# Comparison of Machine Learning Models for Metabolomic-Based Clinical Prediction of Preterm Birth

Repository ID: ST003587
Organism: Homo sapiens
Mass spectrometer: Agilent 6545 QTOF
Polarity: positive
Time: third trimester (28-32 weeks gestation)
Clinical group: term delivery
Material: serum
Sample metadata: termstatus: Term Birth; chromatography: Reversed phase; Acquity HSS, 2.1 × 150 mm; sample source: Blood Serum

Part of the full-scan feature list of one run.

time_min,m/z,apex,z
2.16,289.124,6.0e2,-
2.17,187.094,3.8e3,1
2.17,242.099,1.1e3,-
2.18,191.079,4.0e3,1
2.18,132.053,9.3e2,-
2.18,227.052,1.3e3,-
2.18,162.091,6.5e2,-
2.20,190.105,3.0e3,-
2.20,101.060,1.1e3,-
2.20,210.074,6.3e2,-
2.20,124.076,7.4e2,-
2.21,120.081,5.9e2,-
2.22,139.036,2.8e3,-
2.22,99.044,2.3e3,-
2.22,167.056,8.3e2,-
2.22,124.028,2.7e3,-
2.22,155.001,2.2e3,-
2.22,247.049,2.2e3,-
2.22,240.084,1.2e3,-
2.23,98.518,9.0e2,-
2.23,186.074,8.9e2,-
2.23,267.133,3.3e3,-
2.23,142.939,6.0e2,-
2.24,193.045,5.6e2,-
2.24,228.066,5.6e2,-
2.25,320.095,1.3e3,-
2.25,98.060,5.8e2,-
2.25,120.042,5.7e2,-
2.25,157.047,4.6e3,-
2.27,204.123,9.8e2,-
2.27,113.060,6.0e2,-
2.28,164.920,8.1e2,-
2.28,216.196,6.9e2,-
2.31,214.077,6.3e2,-
2.31,247.129,9.7e2,-
2.33,155.068,8.5e2,-
2.33,203.089,6.3e2,-
2.33,237.111,8.2e2,-
2.34,156.063,1.1e3,-
2.35,122.964,8.3e2,-
2.37,164.032,1.3e3,-
2.37,149.021,7.5e2,-
2.37,228.968,7.4e2,-
2.41,279.100,5.7e2,-
2.42,130.086,4.4e3,1
2.42,195.082,3.5e3,-
2.42,111.092,2.6e3,-
2.42,136.076,1.4e3,-
2.42,367.149,6.2e2,-
2.42,158.087,6.2e2,-
2.42,239.138,5.5e2,-
2.43,157.096,3.5e3,1
2.43,229.104,8.5e2,-
2.44,152.069,1.9e3,-
2.44,192.065,8.6e2,-
2.44,141.052,5.9e2,-
2.44,334.173,5.7e2,-
2.45,234.133,2.6e3,-
2.45,224.089,8.4e2,-
2.45,209.092,4.2e3,1
2.45,202.144,1.9e3,-
2.46,163.034,2.0e3,-
2.47,168.063,1.5e3,-
2.47,215.052,1.5e3,-
2.48,227.186,1.2e3,-
2.48,169.047,3.8e3,-
2.49,275.109,8.7e2,-
2.50,224.127,5.7e2,-
2.51,226.104,8.3e2,-
2.52,172.096,1.5e3,-
2.52,167.067,7.8e2,-
2.53,118.065,7.2e2,-
2.53,211.107,6.1e2,-
2.53,471.229,1.7e3,-
2.53,102.046,1.2e3,-
2.54,185.078,3.3e3,1
2.54,210.050,2.8e3,-
2.54,225.123,2.0e3,-
2.54,282.119,1.5e3,-
2.54,105.070,1.2e3,-
2.54,296.079,9.3e2,-
2.54,243.083,2.3e3,1
2.54,119.072,8.6e2,-
2.54,250.038,7.9e2,-
2.55,91.054,2.6e3,-
2.55,77.039,2.3e3,-
2.55,283.164,1.4e3,-
2.55,93.070,1.4e3,-
2.56,132.052,6.7e2,-
2.56,279.131,6.7e2,-
2.57,328.138,1.4e3,-
2.57,273.094,8.9e2,-
2.57,98.060,6.7e2,-
2.58,211.057,8.5e2,-
2.59,265.154,1.3e3,-
2.59,189.043,4.2e3,1
2.59,175.107,1.5e3,-
2.60,92.536,2.0e3,-
2.60,124.064,7.7e2,-
2.60,310.127,6.3e2,-
2.61,118.046,2.8e3,-
2.61,87.081,1.9e3,-
2.61,113.060,6.0e2,-
2.63,227.088,4.6e3,-
2.63,222.128,1.3e3,-
2.63,90.028,1.1e3,-
2.63,221.090,5.6e2,-
2.63,184.028,1.0e3,-
2.64,221.126,1.6e3,-
2.65,203.053,4.6e3,1
2.65,155.068,7.9e2,-
2.65,159.065,5.8e2,-
2.65,99.044,5.6e2,-
2.66,187.057,1.1e3,-
2.66,158.118,2.0e3,-
2.68,285.177,3.9e3,-
2.68,173.080,1.1e3,-
2.68,253.151,5.7e2,-
2.68,114.092,2.0e3,-
2.68,240.101,6.9e2,-
2.68,261.059,6.7e2,-
2.69,106.041,7.4e2,-
2.70,204.123,1.3e3,-
2.70,216.054,5.7e2,-
2.70,90.091,3.8e3,-
2.71,125.071,3.3e3,-
2.73,190.143,9.8e2,-
2.73,169.084,1.1e3,-
2.74,128.951,8.0e2,-
2.74,180.101,7.9e2,-
2.75,187.094,1.3e3,-
2.76,186.074,1.3e3,-
2.76,100.017,5.6e2,-
2.76,139.076,1.6e3,-
2.76,217.104,9.6e2,-
2.78,68.993,2.9e3,-
2.78,195.063,9.6e2,-
2.78,120.531,8.4e2,-
2.78,146.041,7.9e2,-
2.78,97.065,6.5e2,-
2.78,239.174,6.1e2,-
2.78,205.044,2.8e3,-
2.78,125.060,1.1e3,-
2.79,326.243,9.5e2,-
2.80,295.128,7.7e2,-
2.81,164.068,1.4e3,-
2.81,269.149,7.4e2,-
2.82,334.173,1.5e3,-
2.82,224.126,9.2e2,-
2.83,185.078,2.5e3,-
2.83,185.042,1.5e3,-
2.83,307.162,1.8e3,-
2.83,299.159,1.6e3,-
2.83,240.084,8.8e2,-
2.83,239.088,7.1e2,-
2.84,205.094,7.3e2,-
2.85,147.052,1.4e3,-
2.85,320.156,1.7e3,-
2.85,216.123,1.2e3,-
2.85,90.008,6.5e2,-
2.86,224.090,1.4e3,-
2.86,182.079,9.3e2,-
2.86,140.041,6.6e2,-
2.86,218.175,5.9e2,-
2.87,171.063,3.7e3,-
2.87,215.089,1.4e3,-
2.87,217.087,1.1e3,-
2.87,221.089,5.9e2,-
2.88,125.986,3.9e3,-
2.88,167.068,3.3e3,-
2.88,158.002,1.2e3,-
2.88,104.008,6.6e2,-
2.89,130.065,8.2e2,-
2.90,319.139,1.6e3,-
2.90,152.107,5.7e2,-
2.90,200.071,1.2e3,-
2.91,132.004,3.3e3,-
2.91,123.092,9.6e2,-
2.91,155.068,8.9e2,-
2.91,211.058,7.1e2,-
2.91,259.075,6.3e2,-
2.91,229.104,3.3e3,1
2.91,244.154,2.4e3,1
2.91,199.094,2.0e3,-
2.91,191.092,8.6e2,-
2.92,302.147,1.3e3,-
2.92,212.128,1.1e3,-
2.94,102.092,3.7e3,-
2.94,133.052,1.0e3,-
2.94,90.507,9.4e2,-
2.94,194.078,9.0e2,-
2.95,219.053,2.5e3,-
2.95,164.068,2.3e3,-
2.95,209.078,1.4e3,-
2.95,126.091,6.1e2,-
2.95,87.028,8.5e2,-
2.95,107.541,8.2e2,-
2.95,172.133,5.9e2,-
2.96,116.070,2.5e3,-
2.96,117.039,2.4e3,-
